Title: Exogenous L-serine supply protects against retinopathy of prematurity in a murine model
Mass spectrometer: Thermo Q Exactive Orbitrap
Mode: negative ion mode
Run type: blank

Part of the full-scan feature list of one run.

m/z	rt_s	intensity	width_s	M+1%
396.864	220	1.4e4	7	-
462.308	220	1.4e4	120	-
69.917	220	1.2e4	69	-
119.039	220	8.6e3	30	-
134.972	221	2.0e4	36	-
145.039	221	7.6e3	12	-
164.899	222	2.4e4	11	-
156.030	222	1.2e4	40	-
126.066	222	1.0e4	20	-
159.008	222	7.3e3	9	-
235.952	225	1.4e4	57	-
150.049	225	1.3e4	35	-
74.024	225	1.1e4	21	-
209.082	225	1.1e4	43	-
118.992	225	8.2e3	13	-
906.127	225	8.1e3	18	-
148.999	226	2.7e4	15	-
195.087	226	1.5e4	41	-
69.917	226	1.4e4	41	-
125.054	226	1.4e4	102	-
234.920	226	1.2e4	34	-
162.049	226	1.2e4	12	-
78.354	226	1.1e4	9	-
162.085	226	1.1e4	9	-
258.110	226	9.4e3	14	-
335.901	226	9.1e3	13	-
69.891	226	8.1e3	5	-
94.962	228	2.6e4	15	-
134.046	228	2.3e4	21	-
313.174	228	1.2e4	23	-
129.032	229	8.9e3	14	-
132.028	229	8.1e3	13	-
186.085	230	1.3e4	12	-
236.093	230	9.9e3	9	-
107.060	232	1.3e4	13	-
174.961	232	1.1e4	11	-
137.026	232	1.1e4	19	-
283.130	234	1.0e4	10	-
293.890	236	1.1e4	37	-
107.015	237	3.0e4	29	-
94.963	237	2.3e4	17	-
195.904	237	1.0e4	12	-
175.098	238	1.9e4	22	-
84.711	238	1.7e4	16	-
256.119	238	1.3e4	28	-
226.092	238	1.3e4	44	-
684.221	238	1.3e4	8	-
279.110	238	1.3e4	44	-
163.111	238	1.2e4	23	-
574.937	238	1.0e4	8	-
827.909	238	1.0e4	9	-
132.083	238	9.7e3	16	-
247.094	238	8.8e3	15	-
513.164	240	2.6e4	79	-
131.070	240	2.4e4	36	-
250.084	240	2.2e4	29	-
259.094	240	1.6e4	7	-
323.168	240	1.5e4	47	-
83.037	240	1.5e4	56	-
353.958	240	1.1e4	13	-
279.672	240	1.0e4	10	-
119.039	240	9.0e3	13	-
296.126	241	1.7e4	88	-
136.014	241	1.6e4	49	-
271.130	241	8.7e3	11	-
185.065	241	7.1e3	12	-
92.020	242	2.7e4	16	-
93.000	242	2.6e4	17	-
327.190	242	1.4e4	35	-
74.023	242	1.2e4	7	-
238.072	242	9.6e3	14	-
251.994	242	7.9e3	12	-
118.992	244	8.1e3	9	-
489.889	244	7.4e3	9	-
93.018	245	1.7e4	36	-
211.080	245	1.2e4	29	-
227.093	246	1.3e4	27	-
83.043	246	1.3e4	10	-
217.835	246	1.1e4	7	-
106.079	246	8.8e3	24	-
135.019	248	1.7e4	45	-
96.984	248	1.7e4	106	-
217.108	248	1.3e4	45	-
165.018	248	1.2e4	12	-
109.003	248	9.1e3	17	-
246.098	250	2.5e4	37	-
134.046	250	2.4e4	19	-
84.710	250	1.9e4	39	-
83.010	250	1.7e4	45	-
96.019	250	1.4e4	110	-
145.039	250	1.3e4	11	-
109.019	250	1.3e4	113	-
78.386	250	1.3e4	45	-
232.119	250	1.2e4	12	-
117.927	250	1.1e4	29	-
91.013	250	1.1e4	12	-
153.077	250	1.0e4	14	-
146.048	250	1.0e4	30	-
178.097	252	1.5e4	44	-
396.864	252	1.4e4	25	-
